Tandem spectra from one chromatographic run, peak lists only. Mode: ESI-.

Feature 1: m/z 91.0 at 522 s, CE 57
91.0, 1.00
77.7, 0.66

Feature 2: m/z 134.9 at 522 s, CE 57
134.9, 1.00
134.9, 0.34
99.9, 0.18
70.9, 0.01

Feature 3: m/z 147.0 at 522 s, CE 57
123.9, 0.03
102.9, 0.03
87.9, 0.02
62.0, 1.00

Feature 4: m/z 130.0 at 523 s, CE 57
130.1, 0.76
116.9, 0.16
115.9, 0.29
107.3, 0.04
99.9, 0.74
91.1, 0.05
86.1, 0.14
62.0, 1.00

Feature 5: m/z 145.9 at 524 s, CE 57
134.1, 0.01
123.9, 0.04
123.0, 0.02
116.9, 0.10
111.3, 0.02
102.9, 0.03
88.7, 0.02
87.9, 0.03
66.9, 0.02
62.5, 0.02
62.0, 1.00
57.0, 0.02

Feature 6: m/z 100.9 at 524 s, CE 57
101.0, 0.01
100.9, 0.01
100.9, 0.01
100.9, 0.06
99.9, 0.02
99.9, 1.00
99.9, 0.01

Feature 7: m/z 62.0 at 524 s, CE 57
62.0, 1.00

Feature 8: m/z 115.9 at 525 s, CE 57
116.1, 0.05
116.0, 0.05
116.0, 0.04
115.9, 0.62
111.9, 0.02
99.9, 1.00
99.0, 0.03
98.0, 0.12
88.0, 0.02
86.5, 0.02
73.0, 0.08
72.0, 0.08
66.4, 0.02
65.0, 0.02
59.4, 0.02
55.3, 0.02

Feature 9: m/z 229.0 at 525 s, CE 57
181.9, 0.57
177.5, 0.43
154.7, 0.36
115.9, 1.00
62.0, 0.51
54.7, 0.39
52.5, 0.35

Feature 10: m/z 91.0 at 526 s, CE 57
91.0, 1.00
72.6, 0.54

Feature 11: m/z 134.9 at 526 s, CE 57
134.9, 1.00
134.9, 0.33
134.7, 0.02
100.9, 0.02
99.9, 0.22
55.5, 0.02
50.3, 0.01

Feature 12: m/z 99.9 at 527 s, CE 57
99.9, 1.00

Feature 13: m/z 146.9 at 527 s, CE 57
123.9, 0.02
117.9, 0.01
102.9, 0.03
87.9, 0.02
62.0, 1.00

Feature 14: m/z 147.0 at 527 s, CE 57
123.9, 0.02
102.9, 0.02
87.9, 0.02
62.0, 1.00

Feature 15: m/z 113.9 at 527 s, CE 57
114.1, 0.30
113.9, 0.62
97.9, 1.00
85.9, 0.16
84.0, 0.19
81.5, 0.18
50.2, 0.14

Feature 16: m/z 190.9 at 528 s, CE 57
162.9, 0.04
146.9, 0.59
146.9, 0.07
141.0, 0.02
134.7, 0.03
123.9, 0.22
110.3, 0.02
105.9, 0.05
104.9, 0.02
103.9, 0.16
102.9, 1.00
87.9, 0.22
62.0, 0.02

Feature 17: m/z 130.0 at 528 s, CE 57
130.1, 0.69
116.9, 0.15
115.9, 0.20
108.2, 0.04
105.4, 0.05
99.9, 0.62
86.1, 0.09
66.4, 0.05
66.3, 0.04
62.0, 1.00
55.0, 0.04

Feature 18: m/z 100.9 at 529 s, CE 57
100.9, 0.01
100.9, 0.01
100.9, 0.05
99.9, 0.01
99.9, 1.00

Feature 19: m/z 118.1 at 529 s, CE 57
118.4, 0.03
118.1, 0.03
118.0, 0.03
118.0, 0.07
117.9, 1.00
106.7, 0.04
101.9, 0.17
100.9, 0.72
99.9, 0.04
74.0, 0.05
74.0, 0.17
73.0, 0.04
72.0, 0.10
60.6, 0.03
55.1, 0.03
54.2, 0.04
51.5, 0.03
50.8, 0.03

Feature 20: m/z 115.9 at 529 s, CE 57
116.1, 0.03
116.0, 0.06
116.0, 0.04
115.9, 0.61
109.1, 0.02
99.9, 1.00
98.0, 0.13
84.0, 0.02
81.6, 0.02
73.0, 0.11
72.0, 0.09
65.8, 0.02
64.5, 0.02
61.3, 0.02
50.7, 0.03

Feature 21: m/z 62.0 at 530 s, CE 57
62.0, 1.00

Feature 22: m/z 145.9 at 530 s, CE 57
136.1, 0.02
123.9, 0.04
116.9, 0.08
102.9, 0.03
94.9, 0.02
71.0, 0.02
62.0, 1.00
58.2, 0.02
50.5, 0.02

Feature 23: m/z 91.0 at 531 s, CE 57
91.0, 0.96
89.2, 0.90
88.7, 0.84
88.6, 0.83
88.2, 0.92
83.2, 0.88
82.1, 0.80
76.5, 0.84
76.0, 0.84
73.9, 0.87
72.6, 0.92
72.1, 0.91
72.1, 0.87
69.4, 0.85
67.9, 0.80
66.3, 0.96
61.3, 0.93
54.7, 0.99
54.5, 0.88
53.7, 1.00
53.6, 0.92
53.4, 0.95

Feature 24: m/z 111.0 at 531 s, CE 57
111.0, 1.00
104.9, 0.22
102.6, 0.22
78.7, 0.21
52.4, 0.17

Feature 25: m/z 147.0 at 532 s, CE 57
123.9, 0.02
102.9, 0.02
87.9, 0.01
62.0, 1.00

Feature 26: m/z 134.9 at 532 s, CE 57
134.9, 1.00
134.9, 0.29
102.0, 0.02
99.9, 0.19
76.2, 0.02
62.4, 0.01

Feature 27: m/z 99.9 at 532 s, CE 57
99.9, 1.00
99.9, 0.02
95.1, 0.01
66.3, 0.01
66.1, 0.01

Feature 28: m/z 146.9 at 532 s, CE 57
123.9, 0.03
102.9, 0.03
62.0, 1.00

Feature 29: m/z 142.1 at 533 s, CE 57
142.1, 1.00
113.9, 0.66
85.8, 0.46
84.2, 0.43
54.7, 0.38
53.9, 0.51

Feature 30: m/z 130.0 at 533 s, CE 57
130.1, 0.69
130.1, 0.07
116.9, 0.15
115.9, 0.24
99.9, 0.68
88.0, 0.08
86.1, 0.10
73.4, 0.05
63.6, 0.05
62.0, 1.00
58.9, 0.05

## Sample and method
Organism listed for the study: Eggerthella lenta
Acquired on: Thermo Q Exactive HF hybrid Orbitrap
Run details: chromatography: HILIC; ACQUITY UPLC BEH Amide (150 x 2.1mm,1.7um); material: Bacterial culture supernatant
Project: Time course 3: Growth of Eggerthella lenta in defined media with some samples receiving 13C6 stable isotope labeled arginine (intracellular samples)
